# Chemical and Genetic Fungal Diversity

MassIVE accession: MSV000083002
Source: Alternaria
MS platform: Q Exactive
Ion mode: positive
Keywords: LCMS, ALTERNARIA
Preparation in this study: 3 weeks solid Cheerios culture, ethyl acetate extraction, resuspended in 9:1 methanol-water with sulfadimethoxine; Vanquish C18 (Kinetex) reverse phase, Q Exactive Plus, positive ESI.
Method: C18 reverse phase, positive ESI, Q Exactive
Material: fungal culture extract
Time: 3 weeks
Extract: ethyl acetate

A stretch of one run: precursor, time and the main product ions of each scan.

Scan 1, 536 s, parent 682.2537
270.0417, 25.42
288.0522, 29.17
412.1562, 22.28
413.1596, 34.74
438.1436, 13.59
439.1446, 17.71
465.1306, 56.84
466.1335, 87.60
467.1326, 19.84
551.1808, 13.98
592.2204, 16.27
610.2631, 100.00
611.2652, 29.79
638.3005, 29.20

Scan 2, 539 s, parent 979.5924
203.0520, 1.34
259.0780, 1.54
306.2781, 1.61
347.0937, 2.22
365.1041, 4.63
421.1302, 2.40
537.3021, 33.54
538.3054, 4.63
699.3527, 43.75
700.3560, 8.22
817.5402, 5.29
818.5435, 1.34
979.5922, 100.00

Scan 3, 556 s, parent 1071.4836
184.0730, 5.98
319.1659, 7.64
359.1843, 6.35
360.1919, 12.48
421.2205, 7.08
477.1561, 9.66
628.2184, 36.57
629.2255, 58.54
630.2290, 8.40
672.2458, 23.22
673.2511, 100.00
674.2546, 15.44
830.3527, 15.22
874.3786, 6.03

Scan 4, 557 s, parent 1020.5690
175.1477, 16.99
229.1945, 8.68
351.0621, 8.25
376.0345, 8.11
395.0504, 9.08
403.0562, 8.43
432.0965, 55.47
443.0887, 15.25
453.1587, 8.37
476.1228, 100.00
477.1266, 13.01
487.1148, 18.84
622.3382, 19.30
650.2627, 37.65

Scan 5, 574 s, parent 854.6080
95.0853, 3.92
154.0495, 4.80
220.0938, 51.86
321.2390, 15.19
337.2727, 4.63
377.2650, 4.84
378.1901, 6.21
392.0649, 9.72
448.1279, 10.37
460.1279, 6.38
656.4898, 4.47
657.5038, 100.00
658.5072, 26.61
854.6065, 38.89

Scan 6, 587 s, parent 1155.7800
139.0387, 4.93
165.0542, 26.98
205.0854, 4.03
209.1320, 3.38
231.1009, 4.57
232.1086, 3.74
255.1373, 3.26
287.1634, 77.69
288.1666, 7.41
589.3844, 100.00
590.3877, 19.53

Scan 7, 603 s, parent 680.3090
336.0753, 9.09
364.0704, 11.49
412.1557, 35.55
421.1411, 13.23
438.1436, 22.84
440.1882, 10.14
442.2019, 9.30
453.1832, 8.83
465.1308, 100.00
466.1337, 12.41
609.2599, 75.78
610.2631, 16.53
637.2911, 23.65
680.3092, 35.01

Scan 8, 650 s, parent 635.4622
81.0696, 1.29
163.0362, 9.36
277.2158, 1.93
495.4160, 42.02
496.4196, 8.41
617.5109, 1.31
635.4622, 100.00

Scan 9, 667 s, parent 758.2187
91.0572, 42.97
114.0732, 17.93
167.0551, 42.26
184.0730, 13.43
225.0424, 19.90
239.0945, 31.23
299.0609, 100.00
300.0618, 13.70
344.9750, 11.99
355.0689, 17.22
359.0274, 39.09
415.0357, 15.67
429.0875, 15.44
503.1062, 11.63

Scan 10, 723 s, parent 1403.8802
347.0936, 5.40
509.1460, 6.32
519.2910, 3.98
521.3064, 4.01
567.1874, 6.15
683.3570, 1.76
799.5290, 2.55
843.3936, 9.91
844.3974, 3.29
845.4089, 20.57
846.4116, 3.49
1123.6343, 18.01
1124.6366, 5.29
1403.8798, 100.00

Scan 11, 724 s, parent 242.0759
57.0702, 4.98
106.9504, 100.00
154.0934, 3.98
155.0962, 4.08
174.9377, 4.15
184.8880, 10.47
199.1156, 25.90
200.0316, 15.16
200.1174, 94.79
200.2373, 16.82
200.8624, 9.62
201.1169, 5.61
218.9822, 11.17
242.0753, 94.87

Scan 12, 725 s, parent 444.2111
90.9764, 4.61
400.1847, 74.80
401.1883, 11.36
444.2108, 100.00

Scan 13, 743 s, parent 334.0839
158.9736, 11.49
176.9840, 5.06
252.0302, 7.87
270.0417, 77.93
271.0446, 5.86
288.0522, 85.45
289.0552, 6.60
293.0575, 100.00
294.0611, 8.90
311.0681, 26.10
334.0840, 13.68
